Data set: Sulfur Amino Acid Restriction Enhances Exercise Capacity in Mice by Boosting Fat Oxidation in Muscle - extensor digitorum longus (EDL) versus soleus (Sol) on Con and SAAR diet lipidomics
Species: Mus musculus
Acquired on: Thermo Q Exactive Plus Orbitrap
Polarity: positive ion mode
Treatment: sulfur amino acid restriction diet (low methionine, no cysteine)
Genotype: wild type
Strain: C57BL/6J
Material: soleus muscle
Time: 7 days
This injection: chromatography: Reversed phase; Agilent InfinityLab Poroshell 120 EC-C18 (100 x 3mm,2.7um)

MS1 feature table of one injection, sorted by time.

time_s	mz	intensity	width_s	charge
837	521.528	3.1e5	11	1
837	805.051	2.2e5	8	-
837	806.061	1.9e5	7	-
838	693.685	1.4e6	11	1
838	665.595	6.3e5	84	-
838	402.335	5.6e5	10	1
838	437.434	4.7e5	27	1
838	766.573	2.5e5	8	1
838	470.304	2.3e5	8	-
838	454.461	1.9e5	29	-
838	816.588	1.9e5	7	-
839	383.330	1.0e6	8	1
839	792.553	7.3e5	8	1
839	814.535	7.2e5	8	1
839	718.616	3.7e5	50	1
839	466.258	3.7e5	29	-
839	768.550	3.4e5	8	1
839	890.636	2.8e5	8	1
839	445.366	2.5e5	13	-
839	369.351	2.3e5	10	-
841	447.346	1.3e6	11	1
841	696.648	5.0e5	13	1
841	744.552	2.2e5	8	1
842	383.351	3.1e5	10	-
842	695.642	3.1e5	11	-
842	666.639	2.5e5	13	1
842	425.361	2.4e5	10	-
842	442.388	2.1e5	8	-
842	399.361	1.9e5	18	-
842	533.528	1.8e5	22	-
842	495.403	1.7e5	7	-
843	512.430	1.1e6	10	1
843	694.458	8.4e5	11	1
843	677.431	7.8e5	10	1
843	735.635	4.5e5	10	1
843	623.502	3.4e5	11	1
843	582.508	2.3e5	8	-
843	846.540	2.1e5	10	-
843	866.636	2.0e5	8	1
843	510.406	2.0e5	8	-
